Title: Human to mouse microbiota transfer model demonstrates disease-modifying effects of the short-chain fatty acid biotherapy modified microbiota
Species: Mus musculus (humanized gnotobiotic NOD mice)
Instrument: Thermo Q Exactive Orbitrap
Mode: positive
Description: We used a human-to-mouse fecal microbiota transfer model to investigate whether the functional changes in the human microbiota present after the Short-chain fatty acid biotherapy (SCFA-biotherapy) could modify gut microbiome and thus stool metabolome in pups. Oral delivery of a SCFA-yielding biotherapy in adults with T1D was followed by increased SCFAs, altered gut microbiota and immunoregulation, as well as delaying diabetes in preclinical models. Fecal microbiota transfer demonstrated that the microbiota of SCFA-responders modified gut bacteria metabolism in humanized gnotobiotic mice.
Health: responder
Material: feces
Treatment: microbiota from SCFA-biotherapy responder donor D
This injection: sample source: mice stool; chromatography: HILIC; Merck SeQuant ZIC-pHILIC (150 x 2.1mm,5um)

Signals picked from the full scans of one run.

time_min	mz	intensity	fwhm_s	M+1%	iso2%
10.92	156.0407	1.6e6	16	-	-
10.92	477.2366	1.4e6	9	-	-
10.92	361.1619	1.4e6	9	-	-
10.92	335.1804	1.3e6	12	-	-
10.92	412.2452	1.3e6	5	-	-
10.93	196.1084	4.7e6	15	-	-
10.93	248.1495	2.8e6	21	-	-
10.95	266.0890	3.1e6	26	-	-
10.95	201.0879	2.7e6	40	-	-
10.95	342.1549	2.4e6	22	-	-
10.95	348.1561	1.7e6	18	-	-
10.95	430.1759	1.4e6	20	-	-
10.95	383.1451	1.3e6	6	-	-
10.95	429.1734	1.3e6	15	-	-
10.95	431.1775	1.2e6	21	-	-
10.97	334.1762	4.0e6	15	-	-
10.97	275.1438	3.7e6	24	-	-
10.97	280.1657	2.7e6	19	-	-
10.97	169.0693	1.3e6	12	-	-
10.98	399.1754	5.0e6	25	-	-
10.98	225.1126	3.8e6	13	-	-
10.98	259.0927	1.5e6	25	-	-
10.98	92.1104	1.2e6	12	-	-
11.00	228.0984	4.5e6	18	-	-
11.00	172.0721	1.2e6	15	-	-
11.01	297.1812	2.2e6	15	-	-
11.01	148.0607	1.4e6	24	-	-
11.03	176.1286	4.4e6	24	-	-
11.03	265.1052	4.0e6	14	-	-
11.03	311.1601	2.4e6	31	-	-
11.03	179.1071	2.4e6	13	-	-
11.03	384.1881	2.0e6	18	-	-
11.03	199.0802	1.8e6	25	-	-
11.03	344.1332	1.6e6	32	-	-
11.03	376.1946	1.6e6	17	-	-
11.03	400.1802	1.5e6	28	-	-
11.04	243.1231	5.5e6	15	-	-
11.04	214.1080	4.0e6	27	-	-
11.04	255.0975	2.2e6	15	-	-
11.04	223.0953	1.7e6	15	-	-
11.04	421.1599	1.7e6	14	-	-
11.04	146.0815	1.3e6	11	-	-
11.04	279.1341	1.2e6	34	-	-
11.04	338.1719	1.2e6	5	-	-
11.06	178.0717	4.6e6	24	-	-
11.06	359.1439	2.1e6	17	-	-
11.06	175.0720	1.3e6	36	-	-
11.06	341.1333	1.2e6	35	-	-
11.06	387.1770	1.2e6	34	-	-
11.07	326.1450	6.2e6	19	-	-
11.07	236.0925	5.4e6	36	-	-
11.07	174.1242	4.0e6	17	-	-
11.07	271.1288	3.9e6	59	-	-
11.07	289.0918	2.5e6	35	-	-
11.07	152.0710	1.8e6	15	-	-
11.07	100.0759	1.7e6	18	-	-
11.07	255.1458	1.5e6	17	-	-
11.07	200.0542	1.4e6	15	-	-
11.07	300.1922	1.2e6	15	-	-
11.07	256.0933	1.2e6	28	-	-
11.07	301.1213	1.2e6	56	-	-
11.09	187.0719	4.1e6	18	-	-
11.09	236.0671	1.8e6	16	-	-
11.09	392.1662	1.5e6	19	-	-
11.09	321.1781	1.2e6	9	-	-
11.09	312.1442	1.1e6	25	-	-
11.10	375.1925	6.0e6	16	-	-
11.10	178.1079	2.9e6	43	-	-
11.10	180.1162	1.4e6	14	-	-
11.12	252.0870	4.5e6	15	-	-
11.12	210.0766	4.4e6	38	-	-
11.13	159.0637	1.3e6	26	-	-
11.15	334.0925	3.7e6	16	-	-
11.15	243.0980	2.1e6	18	-	-
11.15	371.1828	2.0e6	21	-	-
11.15	331.0998	1.9e6	41	-	-
11.15	231.0861	1.6e6	24	-	-
11.15	328.1388	1.6e6	29	-	-
11.15	209.0925	1.4e6	28	-	-
11.16	273.1079	3.8e6	29	-	-
11.16	239.1029	3.2e6	32	-	-
11.16	292.1655	2.6e6	17	-	-
11.16	238.0823	2.2e6	15	-	-
11.16	274.1284	2.1e6	39	-	-
11.16	362.1561	1.4e6	9	-	-
11.16	300.1061	1.4e6	20	-	-
11.16	170.0929	1.3e6	15	-	-
11.16	278.1501	1.2e6	39	-	-
11.16	457.1125	1.2e6	14	-	-
11.16	322.1292	1.2e6	15	-	-
11.18	325.1382	4.0e6	24	-	-
11.18	322.1761	2.6e6	16	-	-
11.18	315.1558	2.1e6	15	-	-
11.18	299.1735	1.9e6	12	-	-
11.18	382.2000	1.4e6	29	-	-
11.18	288.0881	1.4e6	16	-	-
11.18	346.0921	1.3e6	13	-	-
11.18	332.1497	1.2e6	27	-	-
11.19	344.1499	6.3e6	10	-	-
11.19	246.1090	1.4e6	17	-	-
11.19	385.1600	1.3e6	19	-	-
11.21	196.0723	4.1e6	17	-	-
11.21	439.2556	3.9e6	15	-	-
11.21	381.2024	3.6e6	15	-	-
11.21	265.1552	2.9e6	16	-	-
11.21	184.0472	1.9e6	10	-	-
11.21	203.1397	1.7e6	24	-	-
11.21	194.0820	1.5e6	17	-	-
11.21	226.0153	1.2e6	15	-	-
11.21	316.1521	1.2e6	18	-	-
11.21	268.0422	1.1e6	13	-	-
11.21	454.1937	1.1e6	18	-	-
11.22	213.1238	2.6e6	24	-	-
11.22	114.0552	1.4e6	39	-	-
11.22	401.1932	1.3e6	31	-	-
11.22	281.1620	1.2e6	15	-	-
11.22	472.2041	1.1e6	11	-	-
11.24	298.1145	1.6e6	19	-	-
11.25	219.1344	5.4e6	15	-	-
11.25	144.1023	5.1e6	17	-	-
11.25	288.2286	4.7e6	15	21	-
11.25	188.1034	3.9e6	19	-	-
11.25	343.1984	3.9e6	19	-	-
11.25	236.1291	3.3e6	15	-	-
11.25	287.1626	2.5e6	11	-	-
11.25	290.1429	2.4e6	32	-	-
11.25	277.1037	1.6e6	41	-	-
11.25	202.0716	1.6e6	37	-	-
11.25	266.1602	1.5e6	15	-	-
11.25	197.1020	1.3e6	26	-	-
11.25	145.1198	1.2e6	14	-	-
11.25	415.1729	1.1e6	38	-	-
11.27	195.1135	3.2e6	16	-	-
11.27	191.0490	3.0e6	18	-	-
11.27	104.1070	2.5e6	14	-	-
11.27	112.0508	2.0e6	15	-	-
11.27	172.0973	1.5e6	54	-	-
11.27	353.1345	1.4e6	52	-	-
11.27	191.1032	1.4e6	21	-	-
11.28	158.0928	5.1e6	15	-	-
11.28	238.1291	2.0e6	17	-	-
11.28	312.1273	1.5e6	26	-	-
11.30	309.1080	2.0e6	36	-	-
11.30	259.0795	2.0e6	34	-	-
11.30	284.1492	1.2e6	26	-	-
11.30	575.2545	1.2e6	19	-	-
11.31	333.1153	4.8e6	11	-	-
11.31	333.1554	4.5e6	15	-	-
11.31	398.2286	3.1e6	14	-	-
11.31	324.1923	1.8e6	25	-	-
11.31	321.0757	1.4e6	18	-	-
11.33	245.1612	6.0e6	15	-	-
11.33	341.1710	1.9e6	22	-	-
11.33	238.1187	1.2e6	24	-	-
11.34	357.1644	4.4e6	38	-	-
11.34	336.1923	3.4e6	17	23	-
11.34	213.0977	3.1e6	73	-	-
11.34	375.1585	2.0e6	26	-	-
11.34	468.1722	1.5e6	21	-	-
11.34	157.0975	1.3e6	20	-	-
11.34	339.1692	1.3e6	13	-	-
11.34	305.1353	1.2e6	8	-	-
11.36	261.1812	4.7e6	16	-	-
11.36	369.1656	1.7e6	23	-	-
11.36	328.1524	1.3e6	16	-	-
11.36	321.1449	1.1e6	37	-	-
11.37	156.0725	5.2e6	14	-	-
11.37	277.1179	4.9e6	16	-	-
11.37	483.2467	2.9e6	13	31	-
11.37	236.1142	2.9e6	27	-	-
11.37	296.0744	2.7e6	17	-	-
11.37	190.0715	1.3e6	36	-	-
11.40	231.1342	2.5e6	24	-	-
11.40	380.1561	2.5e6	26	-	-
11.40	159.0768	1.8e6	17	-	-
11.42	182.1027	2.0e6	12	-	-
11.42	104.0529	2.0e6	13	-	-
11.42	344.0920	1.7e6	18	-	-
11.42	329.1712	1.5e6	57	-	-
11.42	240.1089	1.3e6	44	-	-
11.44	294.1199	3.9e6	30	-	-
11.44	237.1532	2.8e6	16	-	-
11.44	186.0877	2.2e6	18	-	-
11.44	263.0896	1.5e6	17	-	-
11.44	273.1570	1.4e6	19	-	-
11.44	282.1089	1.3e6	53	-	-
11.45	111.0554	3.8e6	14	-	-
11.45	303.1383	3.3e6	26	-	-
11.45	276.1439	2.5e6	45	-	-
11.45	295.1290	2.2e6	49	-	-
11.45	314.1721	1.8e6	18	-	-
11.45	354.2028	1.5e6	36	-	-
11.45	416.1577	1.2e6	35	-	-
11.45	341.1487	1.2e6	15	-	-
11.47	391.1886	2.3e6	15	-	-
11.47	188.0564	1.5e6	19	-	-
11.47	215.1395	1.2e6	40	-	-
11.47	187.0585	1.2e6	39	-	-
11.48	219.0865	3.7e6	29	-	-
11.48	286.1412	3.3e6	23	-	-
11.48	241.1072	2.0e6	17	-	-
11.48	316.1016	1.3e6	44	-	-
11.48	355.1500	1.2e6	15	-	-
11.50	335.1339	1.3e6	14	-	-
11.50	336.1680	1.2e6	16	-	-
11.51	111.0442	4.9e6	24	-	-
11.51	224.0922	4.7e6	33	23	-
11.51	251.1396	3.0e6	18	-	-
11.51	205.1184	1.2e6	15	-	-
11.53	343.1631	5.9e6	37	-	-
11.53	285.1577	3.4e6	16	-	-
11.53	371.1593	1.3e6	20	-	-
11.53	142.0866	1.1e6	40	-	-
11.56	286.1058	4.6e6	15	-	-
11.56	180.0773	3.0e6	15	-	-
11.56	291.1065	2.8e6	30	-	-
11.56	177.0762	2.5e6	24	-	-
11.56	431.1780	1.5e6	24	-	-
11.56	220.0821	1.3e6	69	-	-
11.56	396.1298	1.2e6	6	-	-
11.56	245.0635	1.1e6	21	-	-
11.57	138.0552	3.7e6	23	-	-
11.57	315.1182	3.6e6	18	-	-
11.57	241.0821	2.3e6	18	-	-
11.57	413.2192	1.4e6	10	-	-
11.57	371.1818	1.1e6	41	-	-
11.59	225.0872	2.0e6	34	-	-
11.60	320.1627	4.4e6	18	-	-
11.60	355.1626	1.4e6	37	-	-
11.60	237.0871	1.4e6	21	-	-
11.60	465.2714	1.2e6	17	-	-
11.62	189.0958	3.7e6	32	-	-
11.62	189.1418	1.8e6	10	-	-
11.63	201.1071	2.4e6	20	-	-
11.63	127.0392	1.6e6	33	-	-
11.63	173.1289	1.4e6	12	-	-
11.63	417.1886	1.2e6	45	-	-
11.63	362.1441	1.2e6	36	-	-
11.65	256.1299	3.4e6	39	-	-
11.65	359.1579	1.3e6	41	-	-
11.65	397.1615	1.1e6	12	-	-
11.66	251.1030	5.0e6	20	-	-
11.66	211.1061	4.3e6	16	-	-
11.66	296.1705	4.0e6	16	-	-
11.66	351.1548	1.5e6	53	-	-
11.66	153.0550	1.2e6	25	-	-
11.68	140.0821	3.0e6	15	-	-
11.68	316.1375	2.5e6	34	-	-
11.68	332.1327	2.4e6	26	-	-
11.68	240.1233	2.4e6	20	-	-
11.68	270.1093	2.0e6	37	-	-
11.69	197.0927	3.1e6	25	-	-
11.69	290.0864	2.6e6	18	-	-
11.69	271.0925	1.5e6	15	-	-
11.69	326.1241	1.3e6	58	-	-
11.71	304.1386	3.0e6	59	-	-
11.71	309.1812	1.9e6	15	-	-
11.71	207.0869	1.7e6	35	-	-
11.71	291.1341	1.6e6	14	-	-
11.72	177.0875	4.0e6	19	-	-
11.72	388.1218	1.2e6	41	-	-
11.72	340.1523	1.1e6	14	-	-
11.72	325.1765	1.1e6	63	-	-
11.74	414.2028	4.0e6	20	-	-
11.74	379.1982	3.8e6	16	32	-
11.74	330.1158	3.7e6	51	-	-
11.74	341.1339	2.1e6	23	-	-
11.74	324.1294	1.8e6	35	-	-
11.75	413.1921	1.6e6	17	-	-
11.77	306.1188	2.2e6	77	-	-
11.77	313.1032	1.7e6	17	-	-
11.77	182.0566	1.7e6	14	-	-
11.77	310.1763	1.6e6	17	-	-
11.79	213.0876	2.9e6	17	-	-
11.79	469.2670	1.4e6	15	-	-
11.79	385.1716	1.4e6	41	-	-
11.79	279.1080	1.3e6	22	-	-
11.79	337.1238	1.2e6	13	-	-
11.79	456.1488	1.1e6	33	-	-
11.80	214.1080	3.1e6	24	-	-
11.80	373.1583	2.1e6	20	-	-
11.80	127.0504	1.6e6	16	-	-
11.80	349.1607	1.5e6	56	-	-
11.80	358.1625	1.3e6	45	-	-
11.82	247.1292	5.3e6	28	-	-
11.82	305.1235	2.8e6	13	-	-
11.82	314.1442	1.3e6	27	-	-
11.82	153.0662	1.1e6	15	-	-
11.83	301.1382	2.1e6	16	-	-
11.83	288.2037	1.8e6	25	-	-
11.83	272.1359	1.6e6	27	-	-
11.83	353.1457	1.2e6	16	-	-
11.85	175.0719	6.1e6	16	-	-
11.85	192.1237	3.9e6	16	-	-
11.85	287.1374	2.4e6	17	-	-
11.85	285.1437	1.7e6	41	-	-
11.85	343.1486	1.1e6	9	-	-
11.86	351.1766	3.1e6	16	-	-
11.86	146.0816	1.9e6	35	-	-
11.86	346.1618	1.6e6	54	-	-
11.86	329.0845	1.6e6	36	-	-
11.86	416.1553	1.2e6	19	-	-
11.88	202.1192	3.0e6	15	-	-
11.89	230.1392	6.3e6	19	-	-
11.89	355.1502	1.6e6	32	-	-
11.89	346.1119	1.5e6	28	-	-
11.89	437.1547	1.1e6	23	-	-
11.91	205.0826	3.8e6	31	-	-
11.91	315.0886	3.4e6	63	-	-
11.91	222.0548	3.2e6	14	-	-
11.91	434.1660	2.1e6	45	-	-
11.91	499.2035	1.3e6	53	-	-
11.92	401.1672	1.6e6	42	-	-
11.94	436.1457	2.1e6	20	-	-
11.95	238.0714	5.7e6	28	-	-
11.95	313.1529	5.0e6	12	-	-
11.95	228.0985	4.5e6	21	-	-
11.95	263.1119	2.3e6	19	-	-
11.95	319.1506	1.8e6	23	-	-
11.95	317.1611	1.4e6	15	-	-
11.95	369.2024	1.2e6	22	-	-
11.97	173.0426	5.9e6	24	-	-
11.97	240.0732	2.9e6	18	-	-
11.97	224.0560	2.4e6	12	-	-
11.97	336.0671	2.1e6	22	-	-
11.97	323.1605	2.1e6	21	-	-
11.97	331.1296	1.6e6	30	-	-
11.97	212.1287	1.2e6	17	-	-
11.97	231.1441	1.1e6	17	-	-
11.98	234.0435	1.4e6	25	-	-
12.00	427.1829	1.4e6	24	-	-
12.00	196.0721	1.2e6	20	-	-
12.00	309.1440	1.2e6	34	-	-
12.01	264.1449	1.9e6	34	-	-
12.01	237.1240	1.2e6	35	-	-
12.03	144.0771	2.6e6	15	-	-
12.03	185.0564	2.4e6	13	-	-
12.03	253.0818	1.7e6	18	-	-
12.03	276.0711	1.6e6	14	-	-
12.04	213.1239	4.2e6	20	-	-
12.04	185.0926	1.7e6	26	-	-
12.04	164.0459	1.6e6	27	-	-
12.04	386.1501	1.5e6	26	-	-
12.04	293.1499	1.4e6	23	-	-
12.04	318.1669	1.1e6	19	-	-
12.06	292.1034	4.8e6	70	-	-
12.06	347.1245	3.3e6	25	-	-
12.06	206.0452	3.2e6	32	-	-
12.06	285.0545	2.9e6	15	-	-
12.06	218.1390	1.6e6	25	-	-
12.06	294.1075	1.6e6	26	-	-
12.06	299.1602	1.3e6	24	-	-
12.07	217.1553	4.6e6	18	-	-
12.07	368.2184	1.2e6	19	-	-
12.09	170.0929	5.5e6	16	-	-
12.09	289.1759	5.3e6	17	-	-
12.09	168.0660	4.0e6	17	-	-
12.09	260.1973	2.3e6	17	-	-
12.09	364.1440	1.4e6	15	-	-
12.09	209.0540	1.1e6	15	-	-
12.10	385.1233	1.8e6	19	-	-
12.10	304.1028	1.7e6	91	-	-
12.10	262.1653	1.5e6	54	-	-
12.10	274.1767	1.4e6	14	-	-
12.10	246.0612	1.2e6	15	-	-
12.10	366.1306	1.1e6	27	-	-
12.12	279.1324	1.4e6	16	-	-
12.13	187.0720	5.0e6	15	-	-
12.13	287.1601	2.2e6	17	-	-
12.13	261.1087	1.4e6	25	-	-
12.15	399.1860	2.1e6	15	-	-
12.15	266.1244	1.4e6	42	-	-
12.16	325.1010	5.1e6	21	-	-
12.18	304.1224	3.2e6	17	-	-
12.18	204.0984	1.8e6	19	-	-
12.18	280.1044	1.8e6	26	-	-
12.18	381.1657	1.7e6	14	-	-
12.18	195.0770	1.2e6	25	-	-
12.19	242.1141	4.2e6	38	-	-
12.19	196.0611	3.3e6	21	-	-
12.19	374.0414	2.0e6	17	-	-
12.19	225.0741	1.7e6	25	-	-
12.21	271.1412	2.3e6	23	-	-
12.21	247.0796	1.7e6	31	-	-
12.21	316.1518	1.4e6	32	-	-
12.21	309.1080	1.2e6	31	-	-
12.22	228.0332	2.4e6	21	-	-
12.24	304.1530	5.1e6	28	-	-
12.26	341.1468	2.5e6	15	-	-
12.26	131.0899	2.3e6	14	-	-
12.26	181.0977	2.0e6	18	-	-
12.26	398.1407	1.9e6	24	-	-
12.27	275.1239	4.8e6	86	-	-
12.27	383.0433	2.7e6	19	-	-
12.27	391.1834	1.2e6	13	-	-
12.29	318.0813	6.1e6	21	13	-
12.29	184.1086	2.7e6	18	-	-
12.29	360.1653	2.6e6	37	-	-
12.29	276.1082	2.5e6	31	-	-
12.29	385.0403	1.9e6	15	-	-
